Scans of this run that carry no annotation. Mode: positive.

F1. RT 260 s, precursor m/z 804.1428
<peaks>
'619.658','100';
'618.572','80';
'786.457','56';
'668.032','52';
'787.485','50';
'785.503','42';
'617.671','28';
'718.804','26';
'605.626','25';
'735.670','23'
</peaks>

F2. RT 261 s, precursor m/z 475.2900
<peaks>
'419.217','100';
'458.236','30';
'457.153','20';
'445.211','14';
'466.349','11';
'363.172','10';
'416.275','6';
'415.345','5';
'459.093','3';
'433.257','3'
</peaks>

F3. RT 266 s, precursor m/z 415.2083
<peaks>
'119.055','100';
'295.088','28';
'397.229','11';
'127.004','7';
'133.021','7';
'277.090','7';
'398.235','5';
'279.110','4';
'327.078','3';
'247.138','3'
</peaks>

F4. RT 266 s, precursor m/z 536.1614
<peaks>
'299.059','100';
'281.049','62';
'149.044','42';
'415.033','35';
'344.973','25';
'359.026','14';
'167.054','13';
'221.083','10';
'223.062','9';
'341.015','8'
</peaks>

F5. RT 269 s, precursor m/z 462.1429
<peaks>
'445.088','100';
'444.197','28';
'453.249','10';
'432.205','6';
'454.051','4';
'402.084','4';
'427.239','3';
'418.112','3';
'443.504','3';
'414.820','3'
</peaks>

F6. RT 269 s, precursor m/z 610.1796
<peaks>
'355.067','100';
'285.007','34';
'221.082','26';
'299.059','20';
'281.049','14';
'239.093','13';
'149.044','13';
'400.981','9';
'415.033','8';
'418.991','7'
</peaks>

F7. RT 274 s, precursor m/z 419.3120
<peaks>
'401.149','100';
'402.126','50';
'363.153','40';
'389.228','35';
'275.061','32';
'127.171','26';
'293.239','15';
'265.226','11';
'383.207','7';
'410.801','7'
</peaks>

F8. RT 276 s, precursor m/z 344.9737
<peaks>
'327.092','100';
'328.304','37';
'326.135','14';
'329.019','13';
'315.087','6';
'339.652','4';
'309.219','3';
'313.137','3';
'213.212','3';
'301.154','2'
</peaks>

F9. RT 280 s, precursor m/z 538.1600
<peaks>
'301.056','100';
'299.059','86';
'149.044','72';
'417.031','67';
'283.046','58';
'281.049','55';
'300.059','40';
'346.971','36';
'282.049','29';
'521.914','26'
</peaks>

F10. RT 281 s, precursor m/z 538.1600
<peaks>
'521.124','100';
'505.097','36';
'520.180','15';
'283.113','11';
'280.987','8';
'282.000','5';
'521.958','4';
'519.347','3';
'433.320','2';
'353.229','2'
</peaks>

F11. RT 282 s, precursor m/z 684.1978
<peaks>
'359.025','100';
'341.015','54';
'355.066','47';
'221.082','30';
'225.041','25';
'285.007','23';
'429.085','23';
'149.044','18';
'239.093','16';
'299.059','11'
</peaks>

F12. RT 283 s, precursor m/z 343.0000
<peaks>
'326.960','100';
'325.984','84';
'325.217','78';
'313.002','62';
'326.989','53';
'240.231','41';
'325.038','41';
'91.057','39';
'151.071','29';
'325.095','24'
</peaks>

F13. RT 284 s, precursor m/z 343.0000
<peaks>
'326.956','100';
'325.166','59';
'312.970','28';
'240.198','21';
'326.189','16';
'324.167','10';
'243.157','9';
'296.133','6';
'307.130','4';
'297.158','4'
</peaks>

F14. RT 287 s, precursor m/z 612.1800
<peaks>
'357.065','100';
'355.067','73';
'356.067','39';
'285.007','37';
'287.004','30';
'221.082','28';
'149.044','19';
'306.849','18';
'299.059','18';
'239.093','15'
</peaks>

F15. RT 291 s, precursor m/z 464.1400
<peaks>
'322.823','100';
'404.937','65';
'180.893','38';
'164.919','19';
'445.999','17';
'306.851','13';
'269.231','10';
'319.970','9';
'135.922','8';
'222.268','7'
</peaks>

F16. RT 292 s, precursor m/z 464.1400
<peaks>
'447.102','100';
'446.075','83';
'429.248','32';
'455.065','15';
'428.269','8';
'411.065','7';
'434.280','7';
'403.924','6';
'448.082','5';
'420.264','5'
</peaks>

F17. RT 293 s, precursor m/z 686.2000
<peaks>
'431.090','100';
'429.047','50';
'430.130','30';
'357.101','15';
'341.049','12';
'668.067','12';
'343.046','10';
'355.005','9';
'674.437','7';
'668.901','7'
</peaks>

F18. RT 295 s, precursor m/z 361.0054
<peaks>
'343.063','100';
'326.944','45';
'344.098','12';
'342.175','11';
'317.257','9';
'333.223','7';
'331.277','7';
'329.055','5';
'344.897','4';
'351.978','4'
</peaks>

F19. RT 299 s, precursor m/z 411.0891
<peaks>
'393.208','100';
'369.113','47';
'402.353','24';
'394.214','18';
'395.180','12';
'399.754','12';
'379.768','11';
'392.229','10';
'349.253','10';
'381.091','9'
</peaks>

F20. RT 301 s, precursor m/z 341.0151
<peaks>
'323.109','100';
'322.179','30';
'325.954','23';
'324.098','19';
'325.016','17';
'331.975','17';
'276.814','12';
'235.118','11';
'295.160','11';
'281.170','10'
</peaks>

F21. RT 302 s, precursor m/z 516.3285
<peaks>
'499.274','100';
'498.237','74';
'481.126','30';
'507.565','20';
'486.316','18';
'379.829','16';
'472.190','15';
'500.151','13';
'457.242','9';
'488.215','8'
</peaks>

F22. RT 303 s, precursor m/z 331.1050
<peaks>
'108.044','100';
'331.104','30';
'98.983','23';
'238.048','8';
'151.071','5';
'313.018','4';
'176.987','4';
'285.120','3';
'249.144','2';
'295.991','2'
</peaks>

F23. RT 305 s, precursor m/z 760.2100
<peaks>
'184.008','100';
'505.096','56';
'280.986','38';
'431.087','29';
'504.199','25';
'606.668','22';
'283.070','21';
'429.085','19';
'575.471','17';
'742.517','17'
</peaks>

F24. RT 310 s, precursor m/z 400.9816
<peaks>
'383.166','100';
'300.168','44';
'385.971','41';
'371.202','34';
'392.822','31';
'392.050','26';
'384.264','24';
'299.126','20';
'327.064','20';
'301.279','19'
</peaks>

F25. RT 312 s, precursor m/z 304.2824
<peaks>
'304.282','100';
'209.030','24';
'114.962','19';
'256.261','10';
'191.020','8';
'115.963','7';
'122.080','6';
'211.074','6';
'228.904','6';
'211.026','5'
</peaks>

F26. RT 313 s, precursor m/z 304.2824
<peaks>
'287.002','100';
'286.045','41';
'190.961','35';
'211.003','33';
'262.997','17';
'228.949','15';
'287.895','14';
'189.963','11';
'215.070','9';
'210.089','6'
</peaks>

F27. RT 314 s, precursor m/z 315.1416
<peaks>
'297.059','100';
'269.182','37';
'284.944','23';
'221.030','16';
'298.068','12';
'200.941','8';
'273.931','7';
'255.103','6';
'279.268','6';
'241.174','5'
</peaks>

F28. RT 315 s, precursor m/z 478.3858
<peaks>
'378.884','100';
'284.898','43';
'266.888','36';
'360.874','35';
'396.894','19';
'302.909','8';
'472.872','7';
'170.956','6';
'342.863','5';
'248.877','4'
</peaks>

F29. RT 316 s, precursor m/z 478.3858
<peaks>
'436.833','100';
'461.857','24';
'454.826','17';
'437.821','16';
'383.864','8';
'418.871','7';
'459.989','3';
'455.856','3';
'460.974','3';
'384.892','2'
</peaks>

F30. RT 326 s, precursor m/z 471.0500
<peaks>
'174.968','100';
'240.999','66';
'222.989','56';
'211.004','52';
'192.979','39';
'336.981','39';
'144.958','25';
'296.033','21';
'136.953','20';
'265.014','19'
</peaks>

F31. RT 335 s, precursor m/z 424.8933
<peaks>
'158.892','100';
'407.045','20';
'406.068','12';
'330.880','8';
'311.058','6';
'383.852','5';
'408.012','5';
'416.311','4';
'388.987','3';
'395.248','2'
</peaks>

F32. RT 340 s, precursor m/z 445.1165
<peaks>
'158.963','100';
'359.025','96';
'398.852','77';
'341.014','47';
'149.044','36';
'304.866','25';
'380.841','15';
'327.883','14';
'251.949','13';
'167.053','12'
</peaks>

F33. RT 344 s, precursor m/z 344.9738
<peaks>
'327.095','100';
'328.099','18';
'326.169','15';
'250.815','14';
'329.015','14';
'284.982','6';
'173.044','5';
'309.154','4';
'317.176','4';
'313.186','4'
</peaks>

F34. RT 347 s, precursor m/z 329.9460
<peaks>
'312.053','100';
'311.297','46';
'288.870','42';
'312.965','26';
'320.815','8';
'253.972','7';
'298.998','6';
'163.082','5';
'253.035','5';
'307.004','4'
</peaks>

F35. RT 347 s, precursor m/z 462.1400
<peaks>
'402.960','100';
'444.024','84';
'291.936','81';
'362.906','66';
'404.938','52';
'386.873','50';
'385.925','25';
'420.968','24';
'309.946','23';
'119.085','20'
</peaks>

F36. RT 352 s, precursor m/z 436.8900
<peaks>
'342.798','100';
'419.115','19';
'323.040','16';
'418.313','12';
'360.798','11';
'419.954','8';
'395.824','6';
'324.875','5';
'427.944','5';
'343.791','4'
</peaks>

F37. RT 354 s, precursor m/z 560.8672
<peaks>
'158.898','100';
'543.305','54';
'447.120','31';
'544.251','30';
'542.514','23';
'466.966','22';
'551.576','18';
'424.997','15';
'531.332','12';
'525.207','10'
</peaks>

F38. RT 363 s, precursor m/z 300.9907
<peaks>
'151.071','100';
'164.919','57';
'195.173','42';
'99.043','23';
'203.127','21';
'199.072','19';
'183.100','19';
'240.229','19';
'217.104','16';
'283.090','15'
</peaks>

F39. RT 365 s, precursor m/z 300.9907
<peaks>
'283.138','100';
'284.077','24';
'203.142','21';
'195.196','19';
'200.121','16';
'199.072','16';
'201.123','14';
'227.086','13';
'255.152','13';
'292.162','9'
</peaks>

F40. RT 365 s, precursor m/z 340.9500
<peaks>
'324.984','100';
'195.097','98';
'165.087','34';
'91.057','30';
'271.150','16';
'264.890','15';
'282.899','14';
'171.148','12';
'154.121','12';
'246.921','10'
</peaks>

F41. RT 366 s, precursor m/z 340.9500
<peaks>
'323.157','100';
'323.982','67';
'271.200','41';
'325.983','16';
'246.965','14';
'322.192','13';
'295.157','12';
'195.037','11';
'325.036','11';
'313.135','9'
</peaks>

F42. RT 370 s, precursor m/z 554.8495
<peaks>
'460.855','100';
'537.201','54';
'494.896','19';
'536.386','17';
'538.175','16';
'513.838','16';
'440.985','13';
'478.865','10';
'525.258','9';
'511.109','8'
</peaks>

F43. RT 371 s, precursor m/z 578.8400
<peaks>
'561.251','100';
'562.018','88';
'158.929','85';
'560.368','59';
'465.020','37';
'537.614','33';
'569.735','28';
'563.087','26';
'543.246','22';
'535.301','15'
</peaks>

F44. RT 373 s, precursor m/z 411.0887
<peaks>
'393.064','100';
'394.006','46';
'296.949','38';
'369.919','35';
'369.229','26';
'381.319','14';
'383.343','12';
'387.932','11';
'317.053','8';
'375.175','8'
</peaks>

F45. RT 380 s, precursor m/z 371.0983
<peaks>
'355.053','100';
'259.204','17';
'353.134','16';
'241.144','5';
'146.993','5';
'354.091','4';
'129.049','4';
'268.318','3';
'301.120','3';
'277.073','2'
</peaks>

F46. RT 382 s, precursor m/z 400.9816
<peaks>
'383.081','100';
'371.150','28';
'300.222','24';
'384.155','23';
'301.119','19';
'386.002','18';
'365.175','15';
'327.108','14';
'299.241','13';
'360.039','12'
</peaks>

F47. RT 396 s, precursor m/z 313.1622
<peaks>
'195.084','100';
'295.041','30';
'255.099','20';
'237.097','3';
'271.114','1';
'296.105','1';
'267.086','1'
</peaks>

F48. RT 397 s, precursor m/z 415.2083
<peaks>
'119.049','100';
'295.092','30';
'397.160','15';
'277.112','8';
'126.976','7';
'133.016','5';
'398.153','5';
'279.079','5';
'247.011','3';
'406.369','3'
</peaks>

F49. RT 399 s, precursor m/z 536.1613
<peaks>
'299.059','100';
'281.049','67';
'149.044','43';
'415.033','35';
'344.973','26';
'167.054','14';
'359.025','14';
'520.914','11';
'221.082','11';
'341.015','9'
</peaks>

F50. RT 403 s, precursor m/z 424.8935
<peaks>
'158.919','100';
'407.154','53';
'406.164','27';
'408.153','9';
'311.120','8';
'383.923','6';
'330.820','6';
'389.211','5';
'416.077','5';
'395.310','5'
</peaks>

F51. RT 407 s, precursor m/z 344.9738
<peaks>
'327.134','100';
'326.210','18';
'329.056','12';
'328.146','9';
'299.094','6';
'250.823','6';
'336.031','5';
'315.048','4';
'288.150','4';
'285.107','4'
</peaks>

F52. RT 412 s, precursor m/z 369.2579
<peaks>
'299.122','100';
'255.109','93';
'351.186','42';
'209.093','21';
'165.035','21';
'195.048','20';
'327.082','11';
'352.156','10';
'323.175','9';
'293.222','6'
</peaks>

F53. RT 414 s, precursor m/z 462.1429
<peaks>
'445.120','100';
'444.218','61';
'427.162','33';
'420.861','15';
'368.016','13';
'432.216','13';
'452.968','7';
'402.155','5';
'418.264','4';
'426.254','4'
</peaks>

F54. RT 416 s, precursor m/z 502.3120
<peaks>
'485.130','100';
'484.213','79';
'361.306','53';
'460.867','30';
'461.836','27';
'472.165','17';
'493.428','15';
'388.095','12';
'415.164','12';
'486.135','11'
</peaks>

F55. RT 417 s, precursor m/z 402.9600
<peaks>
'402.955','100';
'386.929','9';
'283.261','9';
'344.974','7';
'345.973','4';
'385.057','4';
'289.131','3';
'195.079','2';
'284.266','2';
'135.079','2'
</peaks>

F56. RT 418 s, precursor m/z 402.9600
<peaks>
'385.179','100';
'386.056','39';
'387.927','37';
'283.236','29';
'387.032','16';
'308.926','14';
'384.189','13';
'357.219','12';
'371.303','10';
'373.200','9'
</peaks>

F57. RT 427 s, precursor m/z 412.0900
<peaks>
'394.157','100';
'395.189','68';
'412.084','60';
'323.232','37';
'402.821','19';
'330.043','15';
'393.248','14';
'298.004','13';
'366.203','11';
'390.027','9'
</peaks>

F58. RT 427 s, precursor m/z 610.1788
<peaks>
'355.067','100';
'285.007','37';
'221.083','26';
'299.059','20';
'281.049','15';
'239.093','14';
'149.044','12';
'400.982','9';
'415.033','6';
'418.992','6'
</peaks>

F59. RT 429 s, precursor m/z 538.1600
<peaks>
'460.947','100';
'301.056','92';
'149.044','91';
'299.060','86';
'521.914','79';
'283.046','60';
'522.912','56';
'281.049','55';
'346.971','44';
'300.060','40'
</peaks>

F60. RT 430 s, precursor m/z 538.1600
<peaks>
'521.138','100';
'520.261','37';
'505.121','32';
'496.773','14';
'283.000','8';
'477.792','7';
'521.982','7';
'497.865','7';
'281.028','7';
'519.327','5'
</peaks>

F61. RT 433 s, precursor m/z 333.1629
<peaks>
'316.076','100';
'315.168','42';
'213.161','30';
'196.173','17';
'273.014','8';
'287.114','8';
'297.212','6';
'263.159','5';
'239.094','4';
'291.142','4'
</peaks>

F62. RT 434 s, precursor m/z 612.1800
<peaks>
'357.064','100';
'355.067','65';
'356.067','41';
'285.007','35';
'221.083','26';
'299.060','25';
'287.004','20';
'149.044','18';
'281.050','15';
'301.057','14'
</peaks>

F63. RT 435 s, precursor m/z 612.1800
<peaks>
'357.030','100';
'594.424','66';
'355.014','61';
'356.116','36';
'595.224','34';
'498.102','15';
'595.968','14';
'570.770','13';
'600.875','11';
'579.102','8'
</peaks>

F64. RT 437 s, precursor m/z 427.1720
<peaks>
'409.135','100';
'263.130','93';
'130.966','59';
'277.048','40';
'281.074','40';
'132.987','39';
'146.991','27';
'279.140','21';
'293.139','19';
'410.214','19'
</peaks>

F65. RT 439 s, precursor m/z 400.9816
<peaks>
'383.166','100';
'371.191','31';
'281.151','29';
'386.003','27';
'384.202','23';
'355.273','18';
'382.255','18';
'287.037','13';
'365.195','12';
'227.111','12'
</peaks>

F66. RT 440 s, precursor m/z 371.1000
<peaks>
'355.077','100';
'353.156','30';
'259.127','15';
'354.088','8';
'301.123','7';
'241.189','4';
'335.309','4';
'268.229','4';
'300.246','3';
'256.069','3'
</peaks>

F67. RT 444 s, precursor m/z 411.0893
<peaks>
'393.179','100';
'365.233','34';
'394.173','24';
'369.079','18';
'265.123','16';
'375.215','16';
'367.239','14';
'402.052','13';
'370.040','12';
'383.248','11'
</peaks>

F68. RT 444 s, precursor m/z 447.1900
<peaks>
'119.085','100';
'120.088','47';
'149.059','36';
'133.064','33';
'150.062','29';
'121.091','14';
'151.073','10';
'134.067','9';
'361.022','7';
'251.158','7'
</peaks>

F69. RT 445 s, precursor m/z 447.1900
<peaks>
'429.154','100';
'431.071','72';
'119.050','39';
'430.138','21';
'120.016','19';
'417.204','12';
'332.981','10';
'279.076','9';
'401.222','9';
'428.292','7'
</peaks>

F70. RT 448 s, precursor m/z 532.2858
<peaks>
'515.119','100';
'514.199','92';
'502.213','65';
'497.282','28';
'523.418','23';
'445.197','23';
'501.161','19';
'490.996','17';
'472.304','15';
'504.275','15'
</peaks>

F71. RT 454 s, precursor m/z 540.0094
<peaks>
'522.129','100';
'523.130','33';
'521.516','22';
'499.001','7';
'504.090','6';
'507.126','5';
'480.200','5';
'496.328','5';
'479.576','4';
'531.280','4'
</peaks>

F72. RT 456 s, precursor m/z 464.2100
<peaks>
'447.142','100';
'446.098','59';
'429.287','9';
'455.230','7';
'422.949','6';
'428.307','5';
'390.331','4';
'449.212','4';
'350.209','4';
'404.356','3'
</peaks>

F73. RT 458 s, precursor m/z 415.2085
<peaks>
'119.040','100';
'295.072','27';
'397.162','21';
'126.971','8';
'277.043','7';
'133.001','6';
'398.109','5';
'227.113','4';
'279.089','4';
'247.052','3'
</peaks>

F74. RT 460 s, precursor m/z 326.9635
<peaks>
'309.115','100';
'251.005','62';
'281.142','26';
'308.145','11';
'256.182','11';
'253.142','9';
'310.099','8';
'283.154','8';
'267.220','6';
'269.070','6'
</peaks>

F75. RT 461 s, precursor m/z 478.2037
<peaks>
'460.123','100';
'461.197','57';
'436.841','52';
'443.139','38';
'448.151','20';
'293.066','17';
'418.171','15';
'344.138','12';
'433.352','11';
'462.049','10'
</peaks>

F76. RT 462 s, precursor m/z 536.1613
<peaks>
'299.059','100';
'281.049','68';
'149.044','42';
'415.033','34';
'344.973','27';
'520.914','26';
'359.025','15';
'167.054','13';
'221.082','11';
'223.062','9'
</peaks>

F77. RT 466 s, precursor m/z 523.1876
<peaks>
'505.224','100';
'506.156','96';
'443.191','21';
'488.166','21';
'504.538','17';
'479.239','11';
'515.046','11';
'493.204','10';
'467.216','7';
'409.108','6'
</peaks>

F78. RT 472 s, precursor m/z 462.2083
<peaks>
'445.145','100';
'444.162','19';
'431.005','3';
'427.107','3';
'418.278','2';
'432.179','2';
'348.081','2';
'406.074','2';
'380.052','2';
'453.807','2'
</peaks>

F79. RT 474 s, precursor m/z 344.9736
<peaks>
'327.118','100';
'326.100','17';
'328.156','12';
'328.940','11';
'241.043','8';
'285.156','7';
'299.103','6';
'314.976','5';
'309.092','5';
'317.185','5'
</peaks>

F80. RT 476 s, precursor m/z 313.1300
<peaks>
'149.058','100';
'195.136','19';
'295.131','10';
'284.971','5';
'109.100','5';
'295.167','5';
'300.965','5';
'95.085','4';
'111.043','4';
'257.245','4'
</peaks>

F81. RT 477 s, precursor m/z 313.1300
<peaks>
'295.077','100';
'149.013','27';
'277.066','12';
'195.110','10';
'257.073','10';
'253.165','9';
'269.138','7';
'205.092','6';
'285.098','5';
'267.191','5'
</peaks>

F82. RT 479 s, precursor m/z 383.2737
<peaks>
'269.130','100';
'313.124','48';
'165.039','27';
'209.052','24';
'247.111','11';
'337.190','5';
'365.159','5';
'291.142','2';
'255.098','2';
'293.243','1'
</peaks>

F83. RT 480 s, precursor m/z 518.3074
<peaks>
'501.255','100';
'500.271','86';
'442.270','57';
'483.248','27';
'431.257','21';
'477.982','15';
'472.275','14';
'488.274','13';
'377.221','13';
'507.359','13'
</peaks>

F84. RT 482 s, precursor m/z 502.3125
<peaks>
'485.232','100';
'484.254','84';
'361.228','48';
'443.036','32';
'492.990','20';
'493.856','17';
'459.263','14';
'458.248','14';
'472.209','14';
'460.790','13'
</peaks>

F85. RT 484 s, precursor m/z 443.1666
<peaks>
'425.145','100';
'309.035','94';
'119.006','70';
'413.201','29';
'293.060','25';
'279.075','20';
'132.992','18';
'291.011','16';
'163.057','13';
'158.932','11'
</peaks>

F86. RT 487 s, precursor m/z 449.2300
<peaks>
'393.103','100';
'432.181','85';
'431.156','64';
'433.102','16';
'315.102','14';
'389.213','12';
'419.048','10';
'403.091','8';
'414.221','6';
'405.186','5'
</peaks>

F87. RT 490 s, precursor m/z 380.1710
<peaks>
'299.014','100';
'309.201','41';
'180.978','39';
'265.175','32';
'198.989','24';
'198.961','15';
'125.095','13';
'242.953','11';
'107.966','11';
'233.151','10'
</peaks>

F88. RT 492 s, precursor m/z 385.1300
<peaks>
'165.087','100';
'220.971','79';
'166.091','46';
'270.173','38';
'202.961','34';
'269.170','22';
'209.113','12';
'210.117','9';
'248.168','8';
'166.080','8'
</peaks>

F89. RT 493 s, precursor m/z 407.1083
<peaks>
'325.030','100';
'407.108','63';
'242.953','61';
'198.963','25';
'281.041','7'
</peaks>

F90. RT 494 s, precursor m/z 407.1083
<peaks>
'325.021','100';
'389.164','59';
'407.114','31';
'398.172','9';
'390.277','7';
'273.136','6';
'379.227','5';
'347.319','5';
'361.223','5';
'325.958','5'
</peaks>

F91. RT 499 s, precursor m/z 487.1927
<peaks>
'119.036','100';
'469.190','47';
'470.247','10';
'210.145','9';
'443.221','6';
'478.082','5';
'441.342','5';
'367.142','4';
'427.237','4';
'457.205','4'
</peaks>

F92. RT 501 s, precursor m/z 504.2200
<peaks>
'487.191','100';
'486.221','16';
'469.202','10';
'385.142','5';
'431.263','5';
'495.876','5';
'460.276','2';
'495.188','2';
'421.965','2';
'413.185','2'
</peaks>

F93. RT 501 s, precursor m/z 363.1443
<peaks>
'251.045','100';
'307.107','66';
'344.973','62';
'269.079','18';
'151.072','16';
'233.149','13';
'293.169','10';
'326.963','9';
'191.104','9';
'293.084','8'
</peaks>

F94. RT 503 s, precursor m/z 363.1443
<peaks>
'345.068','100';
'307.078','75';
'326.987','31';
'317.132','13';
'346.126','11';
'247.127','10';
'293.122','9';
'335.201','9';
'354.360','7';
'303.051','6'
</peaks>

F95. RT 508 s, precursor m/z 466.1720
<peaks>
'393.083','100';
'294.313','53';
'448.115','26';
'337.020','19';
'312.323','18';
'410.123','11';
'179.045','10';
'121.028','9';
'449.153','7';
'346.154','7'
</peaks>

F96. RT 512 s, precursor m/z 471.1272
<peaks>
'453.195','100';
'441.203','42';
'454.178','33';
'401.265','27';
'371.136','18';
'411.211','17';
'119.009','14';
'462.461','12';
'435.283','12';
'357.030','11'
</peaks>

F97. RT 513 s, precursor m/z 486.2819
<peaks>
'469.301','100';
'468.205','94';
'399.144','26';
'477.873','15';
'413.193','15';
'451.187','14';
'442.256','13';
'477.091','12';
'357.195','11';
'426.221','10'
</peaks>

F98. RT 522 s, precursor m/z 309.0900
<peaks>
'291.143','100';
'133.019','18';
'235.061','17';
'253.129','12';
'281.116','10';
'249.192','10';
'159.005','7';
'263.149','6';
'292.094','6';
'239.174','6'
</peaks>

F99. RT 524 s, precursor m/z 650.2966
<peaks>
'615.267','100';
'632.278','83';
'633.304','79';
'606.354','32';
'569.306','27';
'587.293','27';
'439.155','22';
'614.556','16';
'641.544','15';
'605.295','15'
</peaks>

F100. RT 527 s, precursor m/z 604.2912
<peaks>
'569.223','100';
'587.278','54';
'513.196','34';
'543.280','11';
'525.277','9';
'531.152','8';
'469.223','8';
'485.212','8';
'586.454','7';
'487.190','5'
</peaks>

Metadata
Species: Homo sapiens
Acquired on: LTQ Orbitrap Velos
Preparation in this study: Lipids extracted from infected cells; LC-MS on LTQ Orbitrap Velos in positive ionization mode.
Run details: strain: 2B4; material: cells; treatment: mock infection; method: lipidomics, positive ionization, LTQ Orbitrap Velos; time: 12 h post-infection; dose: MOI 5
Title: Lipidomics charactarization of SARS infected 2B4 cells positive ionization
